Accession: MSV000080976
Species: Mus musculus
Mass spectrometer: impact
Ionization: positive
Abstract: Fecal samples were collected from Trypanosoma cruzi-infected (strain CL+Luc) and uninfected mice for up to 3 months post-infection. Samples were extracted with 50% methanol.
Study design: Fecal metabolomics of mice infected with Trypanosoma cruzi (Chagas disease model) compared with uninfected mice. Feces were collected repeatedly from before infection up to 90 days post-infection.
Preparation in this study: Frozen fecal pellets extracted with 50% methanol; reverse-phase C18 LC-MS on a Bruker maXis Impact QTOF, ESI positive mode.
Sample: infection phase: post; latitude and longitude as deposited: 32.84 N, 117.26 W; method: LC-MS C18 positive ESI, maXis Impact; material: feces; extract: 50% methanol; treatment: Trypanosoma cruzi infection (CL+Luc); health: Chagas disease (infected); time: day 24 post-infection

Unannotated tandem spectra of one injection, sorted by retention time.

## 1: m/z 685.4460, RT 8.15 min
high [>30%]: [685.445]
low [<5%]: [103.045 115.080 117.096 157.110 157.127 175.138 186.129 233.177 419.227 447.299 477.271 593.355 651.395]

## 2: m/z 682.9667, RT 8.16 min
high [>30%]: [117.095 175.137 389.251 447.294 477.266 593.356 651.393 679.457]
mid [5-30%]: [99.085 103.043 157.108 186.130 233.180 361.185]

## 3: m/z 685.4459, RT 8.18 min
high [>30%]: [685.446]
low [<5%]: [117.095 175.139 186.127 233.177 313.205 361.184 389.254 477.270 505.336 535.316 593.360 651.392 656.435]

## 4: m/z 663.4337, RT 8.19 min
high [>30%]: [663.432]
low [<5%]: [103.042 117.095 175.138 186.127 233.178 331.214 375.204 389.255 433.242 491.284 549.332 607.368 634.434]

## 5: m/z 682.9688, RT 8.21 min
high [>30%]: [117.095 175.138 679.457 679.959]
mid [5-30%]: [233.181 313.200 419.226 447.300 477.268 535.316 593.355 651.397 656.445 678.959]

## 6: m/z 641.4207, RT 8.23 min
high [>30%]: [641.419]
mid [5-30%]: [117.096]
low [<5%]: [99.086 108.091 175.137 233.181 389.215 447.266 447.302 563.340 605.411 612.417 612.924 613.422]

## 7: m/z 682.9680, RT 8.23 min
high [>30%]: [679.459 679.965]
mid [5-30%]: [87.050 115.080 117.097 131.072 175.136 361.181 447.294 477.269 625.409 678.961 679.768 680.464]

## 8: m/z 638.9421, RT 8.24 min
high [>30%]: [117.060 117.095 175.137 389.216 612.419 612.911 635.417]
mid [5-30%]: [157.107 175.102 233.177 389.246 447.255 505.303 621.385]

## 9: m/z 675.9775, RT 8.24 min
high [>30%]: [389.256 641.411 674.427]
mid [5-30%]: [115.080 117.097 131.076 175.139 361.187 405.244 419.228 477.272 579.371 593.349 637.410]

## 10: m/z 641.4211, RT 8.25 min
high [>30%]: [641.418]
low [<5%]: [99.086 115.080 117.095 175.137 233.178 313.200 389.222 389.249 447.263 505.298 612.417 612.922 621.384]

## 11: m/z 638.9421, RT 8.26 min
high [>30%]: [117.059 117.096 175.138 233.178 331.175 389.215 389.244 447.259 505.300 563.348 612.415 612.918 621.388 635.737]

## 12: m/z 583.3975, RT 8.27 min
high [>30%]: [583.393]
mid [5-30%]: [117.095 389.261 447.293 505.337]
low [<5%]: [131.077 133.090 175.138 255.163 313.202 331.214 448.310 506.341 580.364]

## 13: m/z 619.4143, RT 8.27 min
high [>30%]: [619.405]
mid [5-30%]: [117.097 131.076 175.136 233.176 583.392 583.899 584.406]
low [<5%]: [313.204]

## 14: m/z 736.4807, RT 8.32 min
high [>30%]: [736.479]
low [<5%]: [87.050 103.044 117.096 157.108 157.125 175.137 186.127 313.205 347.169 389.258 447.294 637.376 695.419]

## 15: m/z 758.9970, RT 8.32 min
high [>30%]: [758.996]
mid [5-30%]: [117.096 175.137]
low [<5%]: [157.108 186.128 233.178 331.213 447.293 449.239 507.274 565.324 623.357 681.407 739.458]

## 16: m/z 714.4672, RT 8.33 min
high [>30%]: [714.466]
mid [5-30%]: [117.095]
low [<5%]: [157.107 175.136 186.131 233.179 361.184 389.250 419.229 447.295 477.267 593.350 651.399 709.434]

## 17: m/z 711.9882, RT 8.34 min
high [>30%]: [117.095 157.124 175.138 186.128 233.176 389.254 419.230 447.295 593.350 708.465]
mid [5-30%]: [99.085 103.043 361.184 535.311]

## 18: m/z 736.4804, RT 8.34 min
high [>30%]: [736.479]
mid [5-30%]: [117.096 175.137]
low [<5%]: [99.086 103.044 186.129 347.170 389.254 447.295 505.338 521.296 579.340 637.377 695.419]

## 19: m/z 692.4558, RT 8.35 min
high [>30%]: [692.453]
mid [5-30%]: [117.096 175.138]
low [<5%]: [103.044 157.108 233.181 331.210 389.254 447.294 549.327 607.365 663.454 665.409 689.443]

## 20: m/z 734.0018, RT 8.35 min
high [>30%]: [117.096 175.138 233.180 389.254 730.494]
mid [5-30%]: [99.086 115.082 157.109 157.126 186.128 405.206 447.292 695.418 730.997]

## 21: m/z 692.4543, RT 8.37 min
high [>30%]: [692.453]
low [<5%]: [103.045 117.097 175.136 186.129 233.179 389.253 433.241 447.294 491.278 505.341 549.326 607.367 665.413]

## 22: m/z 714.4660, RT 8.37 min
high [>30%]: [714.465]
low [<5%]: [117.095 175.137 186.129 233.179 331.211 389.252 419.226 447.293 477.269 505.341 535.310 651.395 709.432]

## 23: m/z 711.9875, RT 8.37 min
high [>30%]: [99.086 103.044 117.096 157.107 157.125 175.138 186.128 389.251 535.310 651.395 708.468 708.790 708.982 709.461]

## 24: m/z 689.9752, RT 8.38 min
high [>30%]: [103.043 108.092 117.096 157.109 157.126 175.138 233.180 375.202 389.256 433.240 491.283 549.327 607.362 665.403]

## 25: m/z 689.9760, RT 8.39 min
high [>30%]: [99.086 103.044 117.095 175.138 233.178 375.199 389.253 433.244 447.293 491.283 549.331 607.367 665.412 686.463]

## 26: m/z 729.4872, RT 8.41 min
high [>30%]: [729.490]
mid [5-30%]: [117.096 175.137]
low [<5%]: [99.086 115.079 157.127 186.126 233.177 306.281 389.255 447.294 623.400 692.451 725.961]

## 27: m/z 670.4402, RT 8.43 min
high [>30%]: [670.440]
mid [5-30%]: [117.095]
low [<5%]: [117.059 157.124 175.137 186.128 233.178 313.202 331.213 389.216 389.253 447.260 621.380 641.438]

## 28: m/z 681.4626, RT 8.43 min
high [>30%]: [679.438 679.773]
mid [5-30%]: [99.085 103.044 115.080 117.095 157.126 175.136 233.178 491.289 549.331 677.928 678.431 678.940]

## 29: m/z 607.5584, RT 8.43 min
high [>30%]: [117.096 369.352 370.356]
mid [5-30%]: [175.138 203.184 205.200 331.211 371.236 389.252 447.296 505.336 563.377 605.394 606.055]

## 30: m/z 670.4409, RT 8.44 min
high [>30%]: [670.440]
mid [5-30%]: [117.095]
low [<5%]: [117.060 157.107 175.138 186.127 389.219 389.254 447.260 447.292 505.300 621.388 641.438 641.941]

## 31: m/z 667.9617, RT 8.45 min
high [>30%]: [117.096 157.127 175.138 233.179 389.220 447.257 447.291 641.440 641.937 664.762 665.097 665.435 665.773]
mid [5-30%]: [505.304]

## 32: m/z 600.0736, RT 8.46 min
high [>30%]: [115.081 117.097 133.090 175.137 313.203 371.239 389.255 447.293 505.335]
mid [5-30%]: [331.211 445.282 539.301 563.375 597.342]

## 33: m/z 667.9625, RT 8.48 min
high [>30%]: [117.095 175.137 447.257 563.344 641.438 641.942 664.454 664.766 665.097 665.434 665.772]
mid [5-30%]: [389.221 505.304 621.384]

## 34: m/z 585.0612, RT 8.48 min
high [>30%]: [117.096 133.092 175.136 186.129 233.177 313.202 331.211 389.259 433.762 437.235 447.300 495.281 520.319 553.322]

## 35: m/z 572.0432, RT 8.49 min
high [>30%]: [572.042]
mid [5-30%]: [117.096 175.139 233.180 313.202 331.212 382.225 389.253 393.213 447.296 505.339 563.373 570.030 570.363]

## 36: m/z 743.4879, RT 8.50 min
high [>30%]: [743.487]
mid [5-30%]: [117.096]
low [<5%]: [99.085 103.044 175.137 186.129 233.177 313.195 389.254 419.229 447.297 505.342 535.309 709.437]

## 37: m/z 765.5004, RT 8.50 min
high [>30%]: [765.501]
mid [5-30%]: [117.095 175.137]
low [<5%]: [99.086 115.079 157.108 157.128 186.127 233.177 389.257 447.298 521.294 637.380 753.458]

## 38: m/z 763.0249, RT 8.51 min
high [>30%]: [108.091 115.081 117.096 157.105 157.126 175.136 186.128 233.179 389.253 447.292 637.377 695.421 753.463 759.507]

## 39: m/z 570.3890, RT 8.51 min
high [>30%]: [117.094 133.090 175.137 313.206 331.209 389.253 393.211 447.288 498.308 509.305 527.333 567.353 567.864 568.360]

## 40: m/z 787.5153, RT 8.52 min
high [>30%]: [787.512]
mid [5-30%]: [99.087 117.095 175.138 505.335]
low [<5%]: [101.101 157.108 157.125 186.129 233.178 447.297 507.276 565.325 623.361]

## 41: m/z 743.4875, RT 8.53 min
high [>30%]: [743.487]
mid [5-30%]: [117.095]
low [<5%]: [99.087 175.137 186.127 233.178 313.202 389.253 419.228 447.295 477.274 505.338 563.383 709.435]

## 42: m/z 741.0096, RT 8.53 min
high [>30%]: [108.090 117.096 157.107 157.127 175.137 186.128 233.177 389.252 419.225 447.297 477.271 651.393 709.440 737.500]

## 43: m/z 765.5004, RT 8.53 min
high [>30%]: [765.500]
mid [5-30%]: [117.096 175.138]
low [<5%]: [103.043 157.127 186.130 233.178 389.253 447.296 505.339 521.294 637.379 695.420 753.459]

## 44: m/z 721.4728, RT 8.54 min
high [>30%]: [721.472]
low [<5%]: [103.043 117.095 157.126 175.137 186.130 233.178 389.251 433.245 447.293 491.282 607.366 665.411 718.456]

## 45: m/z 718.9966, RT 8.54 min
high [>30%]: [117.096 157.127 175.137 233.178 389.255 433.240 607.371]
mid [5-30%]: [99.086 103.043 108.092 447.295 491.283 505.335 549.324]

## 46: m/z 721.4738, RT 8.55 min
high [>30%]: [721.473]
low [<5%]: [103.044 117.096 157.109 157.123 175.136 233.177 375.202 389.251 433.245 447.295 491.286 549.326 665.406]

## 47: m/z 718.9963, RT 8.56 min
high [>30%]: [103.044 117.095 157.125 175.137 186.129 233.178 389.253 433.243 447.292 491.281 549.331 607.365]
mid [5-30%]: [99.084 715.478]

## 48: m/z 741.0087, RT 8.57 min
high [>30%]: [103.044 115.078 117.095 157.126 175.137 389.251 447.293 477.268 563.377 737.504]
mid [5-30%]: [157.109 505.331 535.311 737.997]

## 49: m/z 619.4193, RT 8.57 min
high [>30%]: [87.049 99.085 108.090 115.079 117.095 118.100 133.092 175.135 177.117 447.288 481.260 505.338 616.066 617.415]

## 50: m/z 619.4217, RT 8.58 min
high [>30%]: [99.085 108.093 117.096 133.091 144.081 175.138 313.200 371.243 389.250 447.295 505.339 539.306 616.398 616.711]

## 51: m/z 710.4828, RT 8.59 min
high [>30%]: [87.049 99.085 103.043 117.094 144.080 175.137 233.176 433.245 707.473 707.974 708.465]
mid [5-30%]: [133.090 157.127 607.365]

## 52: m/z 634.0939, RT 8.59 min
high [>30%]: [99.086 115.080 117.095 157.128 175.138 233.176 313.198 331.211 371.244 389.252 447.294 505.339 563.377 621.421]

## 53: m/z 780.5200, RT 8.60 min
high [>30%]: [780.524]
mid [5-30%]: [117.096 157.125 175.135 389.251 725.465 778.870]
low [<5%]: [99.086 108.090 186.129 233.179 371.244 447.293 505.335]

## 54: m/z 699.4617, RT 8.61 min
high [>30%]: [699.460]
mid [5-30%]: [117.095 175.136]
low [<5%]: [99.086 133.091 157.126 233.180 389.215 389.251 447.259 505.305 621.386 670.450 679.423]

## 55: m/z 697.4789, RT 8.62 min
high [>30%]: [99.086 115.080 117.058 117.096 133.090 175.137 186.126 233.180 313.198 389.247 447.258 447.289 505.302 621.377]

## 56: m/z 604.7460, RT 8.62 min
high [>30%]: [89.065 117.096 133.093 175.139 233.178 313.202 331.211 389.254 437.240 447.295 505.335 553.327 563.374]
mid [5-30%]: [433.267]

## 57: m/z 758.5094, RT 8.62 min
high [>30%]: [758.510]
mid [5-30%]: [117.095 175.137]
low [<5%]: [99.085 157.107 157.128 233.178 389.252 447.288 507.312 563.376 623.399 681.434 739.484]

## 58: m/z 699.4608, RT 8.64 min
high [>30%]: [699.459]
mid [5-30%]: [117.096]
low [<5%]: [117.060 157.108 175.136 331.209 389.218 389.251 447.262 447.288 505.301 505.328 563.340 670.458]

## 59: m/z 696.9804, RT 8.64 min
high [>30%]: [117.058 117.096 157.126 175.136 233.179 389.220 389.252 447.259 447.293 505.299 505.329 621.382 670.455 679.427]

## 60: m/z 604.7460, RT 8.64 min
high [>30%]: [117.094 133.089 175.137 177.116 331.212 389.251 437.229 447.287 462.276 505.341 549.349 553.317 563.380 601.387]

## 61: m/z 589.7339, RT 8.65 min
high [>30%]: [117.096 157.129 313.200 389.251 393.214 447.293 505.332 567.334]
mid [5-30%]: [115.079 133.090 233.179 448.298 469.291 563.376]

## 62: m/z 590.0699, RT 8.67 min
high [>30%]: [87.050 117.096 175.137 177.118 291.218 313.198 331.210 389.253 393.212 447.293 505.333 509.296 563.376 567.334]

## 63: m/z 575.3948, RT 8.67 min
high [>30%]: [117.095 133.091 175.137 313.203 331.200 349.184 389.251 447.296 487.322 505.330 523.311 573.366]
mid [5-30%]: [89.066 563.374]

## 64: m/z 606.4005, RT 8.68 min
high [>30%]: [606.397]
mid [5-30%]: [117.095 175.137 313.205 331.208 389.254 437.235 447.294 495.282 505.338 553.326 603.416 604.363 604.396]

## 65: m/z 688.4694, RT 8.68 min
high [>30%]: [99.085 115.081 117.095 175.136 233.180 389.214 447.259 505.304 505.336 563.346 669.770 684.783 685.113 685.449]

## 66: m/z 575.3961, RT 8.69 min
high [>30%]: [117.095 133.091 175.136 313.202 331.209 349.183 389.250 447.294 465.269 505.334 523.317 563.374]
mid [5-30%]: [534.341 573.407]

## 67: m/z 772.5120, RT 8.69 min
high [>30%]: [772.508]
mid [5-30%]: [117.095]
low [<5%]: [99.085 157.128 175.137 186.127 233.179 389.250 419.228 447.293 477.268 651.394 709.435 767.478]

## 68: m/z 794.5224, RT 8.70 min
high [>30%]: [794.523]
mid [5-30%]: [117.096 175.137]
low [<5%]: [99.085 157.129 186.129 233.178 389.253 447.294 463.253 505.337 637.376 695.424 753.455]

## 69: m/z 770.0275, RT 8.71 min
high [>30%]: [103.044 117.096 157.128 175.138 186.129 233.179 419.231 447.294 535.313]
mid [5-30%]: [115.079 157.107 389.255 477.273 505.337]

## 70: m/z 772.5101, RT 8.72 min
high [>30%]: [772.510]
mid [5-30%]: [117.096 175.137]
low [<5%]: [157.125 186.128 233.178 389.254 447.294 477.269 505.338 593.353 651.396 709.436 767.484]

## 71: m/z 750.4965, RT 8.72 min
high [>30%]: [750.496]
mid [5-30%]: [117.096 175.137 747.485 747.819 748.158]
low [<5%]: [186.129 233.179 375.200 389.251 447.295 491.285 723.455 748.497]

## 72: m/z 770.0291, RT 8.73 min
high [>30%]: [117.096 157.126 175.139 186.129 233.180 389.255 447.296 766.512]
mid [5-30%]: [157.108 205.110 505.337 593.352 709.439 767.480]

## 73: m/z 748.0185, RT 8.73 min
high [>30%]: [99.085 103.044 117.095 157.126 175.138 233.178 389.253 447.295 491.286 607.365 723.447 744.851 745.184 745.516]

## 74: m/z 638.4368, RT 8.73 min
high [>30%]: [89.066 117.095 133.091 144.083 175.136 177.117 233.179 371.245 389.255 447.291 505.334 563.381 635.414 635.751]

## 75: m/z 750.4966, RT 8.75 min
high [>30%]: [750.495]
mid [5-30%]: [117.096 747.486 747.818 748.156]
low [<5%]: [175.136 186.127 389.251 433.243 447.295 491.283 665.408 723.451 748.489]

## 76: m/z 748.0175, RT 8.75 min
high [>30%]: [117.096 157.124 175.138 186.130 233.180 389.249 433.245 447.294 549.325 607.372 723.449 744.845 745.177 745.517]

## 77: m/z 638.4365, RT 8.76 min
high [>30%]: [87.051 115.080 117.096 133.091 157.126 175.137 177.116 389.253 447.294 563.370 621.426]
mid [5-30%]: [481.260 505.335 597.342]

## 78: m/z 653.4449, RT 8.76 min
high [>30%]: [117.096 133.091 175.137 177.116 233.179 389.255 447.295 505.333 563.373 583.334 641.370]
mid [5-30%]: [89.064 525.284 621.424]

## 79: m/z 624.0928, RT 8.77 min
high [>30%]: [89.065 99.085 117.095 133.089 175.140 177.117 313.204 331.208 389.256 447.293 505.337 563.378 621.416 622.026]

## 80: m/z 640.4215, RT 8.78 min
high [>30%]: [640.420]
mid [5-30%]: [117.095 133.089 175.136 371.244 389.253 447.293 505.335 563.383 597.347 638.379]
low [<5%]: [157.110 331.207 455.274]

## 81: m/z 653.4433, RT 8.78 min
high [>30%]: [89.065 99.084 117.095 133.088 157.123 175.135 233.176 389.251 447.293 505.332 525.291 563.384 650.087 650.418]

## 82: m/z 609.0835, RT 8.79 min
high [>30%]: [89.065 99.084 117.097 133.089 157.128 175.137 177.115 233.177 389.254 447.295 505.330 563.375 606.060 606.401]

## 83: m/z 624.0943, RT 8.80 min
high [>30%]: [89.064 99.086 117.096 133.090 175.137 389.253 437.237 447.292 495.280 505.335 563.383 611.363 621.418 622.029]

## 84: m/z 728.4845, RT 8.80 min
high [>30%]: [728.482]
mid [5-30%]: [117.096 175.137]
low [<5%]: [117.059 157.127 233.177 331.209 389.215 389.254 447.259 447.291 563.342 621.380 699.481]

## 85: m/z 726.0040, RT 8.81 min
high [>30%]: [117.059 117.095 157.109 157.126 175.137 186.128 233.176 389.253 447.259 447.291 505.335 563.342 621.380 699.479]

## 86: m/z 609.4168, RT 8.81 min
high [>30%]: [115.080 117.096 133.090 157.127 175.136 233.174 313.199 331.214 389.253 393.216 447.303 505.338 567.335 606.395]

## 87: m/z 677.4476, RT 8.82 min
high [>30%]: [674.443 674.778 677.449]
mid [5-30%]: [99.085 117.096 133.092 175.136 233.177 505.332 641.437 641.942 674.109 675.110 675.436]

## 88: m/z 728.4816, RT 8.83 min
high [>30%]: [728.481]
mid [5-30%]: [117.096]
low [<5%]: [175.136 186.126 233.178 389.252 447.293 505.300 505.333 563.342 563.368 621.385 679.422 703.795]

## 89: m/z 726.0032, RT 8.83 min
high [>30%]: [117.095 175.136 233.176 389.251 447.253 563.341 621.383 679.423]
mid [5-30%]: [117.059 157.126 331.209 447.295 505.312 699.984]

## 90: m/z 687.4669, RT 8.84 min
high [>30%]: [87.051 89.065 99.086 117.095 133.090 144.082 157.124 175.137 177.115 233.179 349.186 684.107 684.442 685.465]

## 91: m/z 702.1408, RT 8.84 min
high [>30%]: [117.095 699.470 699.974 700.478]
mid [5-30%]: [99.084 133.091 144.081 157.127 175.137 177.117 447.292 505.331 637.419 670.454]
